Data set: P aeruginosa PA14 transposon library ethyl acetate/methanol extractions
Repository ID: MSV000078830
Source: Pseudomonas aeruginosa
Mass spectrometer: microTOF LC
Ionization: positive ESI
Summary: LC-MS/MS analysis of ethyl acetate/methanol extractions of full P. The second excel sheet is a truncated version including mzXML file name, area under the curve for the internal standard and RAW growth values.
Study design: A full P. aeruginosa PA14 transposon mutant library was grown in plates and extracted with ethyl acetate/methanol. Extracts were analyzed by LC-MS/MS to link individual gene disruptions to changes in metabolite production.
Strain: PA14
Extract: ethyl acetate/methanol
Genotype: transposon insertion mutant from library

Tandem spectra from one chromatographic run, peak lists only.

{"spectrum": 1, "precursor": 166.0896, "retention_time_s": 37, "peak_list": [[77.038, 4], [79.057, 7], [91.055, 28], [92.061, 5], [93.070, 5], [94.066, 5], [95.051, 38], [103.055, 100], [104.060, 10], [105.031, 4], [110.028, 3], [118.058, 3], [119.057, 4], [120.082, 80], [121.090, 12], [131.050, 5], [144.077, 5]]}

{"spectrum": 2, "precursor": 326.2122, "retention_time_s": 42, "peak_list": [[70.068, 11], [87.097, 11], [93.049, 7], [98.064, 12], [116.072, 6], [172.037, 10], [175.122, 8], [176.119, 6], [183.146, 10], [190.037, 9], [197.140, 6], [208.026, 5], [212.100, 8], [213.125, 100], [215.118, 7], [229.148, 8], [246.105, 10], [264.112, 7]]}

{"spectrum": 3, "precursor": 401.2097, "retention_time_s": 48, "peak_list": [[71.072, 9], [127.089, 26], [130.052, 10], [136.066, 8], [148.062, 15], [153.104, 11], [155.083, 19], [163.122, 10], [169.132, 13], [198.126, 11], [205.085, 73], [206.095, 18], [215.137, 9], [284.117, 15], [291.144, 11], [302.136, 100], [305.187, 13], [354.119, 11]]}

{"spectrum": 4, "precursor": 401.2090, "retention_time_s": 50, "peak_list": [[70.069, 5], [84.049, 5], [98.064, 4], [127.082, 4], [155.085, 25], [159.079, 9], [169.134, 10], [170.136, 5], [187.078, 5], [197.123, 5], [205.083, 13], [206.082, 4], [211.145, 4], [215.137, 6], [216.139, 5], [244.079, 4], [302.134, 100], [303.137, 18]]}

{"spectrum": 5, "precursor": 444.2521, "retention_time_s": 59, "peak_list": [[83.064, 10], [86.100, 8], [140.065, 9], [157.097, 9], [160.075, 9], [170.114, 9], [184.110, 27], [198.134, 11], [202.123, 18], [212.101, 8], [214.081, 12], [215.141, 43], [230.112, 100], [233.064, 9], [235.120, 12], [244.131, 34], [370.091, 9], [387.270, 11]]}

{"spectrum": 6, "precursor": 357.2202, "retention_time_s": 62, "peak_list": [[70.064, 6], [86.100, 19], [111.053, 8], [130.049, 18], [131.035, 8], [135.086, 7], [147.077, 52], [150.067, 8], [156.100, 8], [183.149, 10], [186.164, 6], [211.152, 15], [226.128, 8], [227.111, 22], [240.131, 7], [244.131, 100], [271.181, 7], [339.201, 8]]}

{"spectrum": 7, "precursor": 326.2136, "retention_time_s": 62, "peak_list": [[70.065, 7], [72.085, 5], [86.095, 8], [88.081, 6], [97.044, 5], [116.072, 7], [141.101, 5], [146.023, 10], [192.027, 6], [195.078, 5], [211.163, 4], [213.125, 100], [214.127, 12], [230.994, 5], [256.144, 5], [257.104, 7], [306.044, 5], [320.906, 7]]}

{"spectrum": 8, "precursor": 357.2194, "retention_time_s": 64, "peak_list": [[70.065, 6], [84.049, 5], [86.101, 9], [101.951, 6], [129.058, 6], [130.050, 9], [139.998, 5], [143.107, 5], [147.077, 33], [148.065, 4], [183.141, 6], [185.165, 5], [210.090, 4], [227.102, 12], [244.130, 100], [245.129, 9], [247.135, 5], [283.129, 4]]}

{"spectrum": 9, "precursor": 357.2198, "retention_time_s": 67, "peak_list": [[70.071, 13], [83.059, 7], [86.101, 23], [101.072, 9], [130.051, 36], [131.057, 6], [147.078, 26], [183.150, 11], [184.152, 10], [187.104, 6], [211.145, 6], [213.243, 7], [224.062, 7], [226.128, 9], [227.108, 18], [228.107, 8], [244.132, 100], [245.140, 9]]}

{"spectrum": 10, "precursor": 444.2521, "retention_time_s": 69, "peak_list": [[110.986, 9], [133.062, 11], [140.074, 10], [167.077, 15], [169.135, 17], [184.111, 19], [185.092, 11], [185.165, 14], [199.105, 10], [202.117, 22], [213.094, 10], [215.139, 100], [217.142, 10], [230.116, 59], [244.124, 14], [245.133, 14], [264.142, 9], [307.072, 10]]}

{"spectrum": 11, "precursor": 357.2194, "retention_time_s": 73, "peak_list": [[70.068, 7], [84.084, 6], [86.100, 17], [87.097, 5], [101.071, 7], [130.049, 17], [147.080, 42], [148.071, 8], [153.112, 7], [165.122, 5], [184.151, 6], [198.996, 5], [211.148, 6], [226.108, 8], [227.100, 21], [244.129, 100], [245.128, 6], [248.288, 8]]}

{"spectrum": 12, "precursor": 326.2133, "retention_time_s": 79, "peak_list": [[86.095, 9], [87.101, 8], [98.070, 9], [99.082, 10], [116.065, 11], [183.146, 15], [193.027, 7], [195.122, 5], [199.078, 9], [213.124, 100], [215.137, 6], [228.136, 5], [229.148, 12]]}
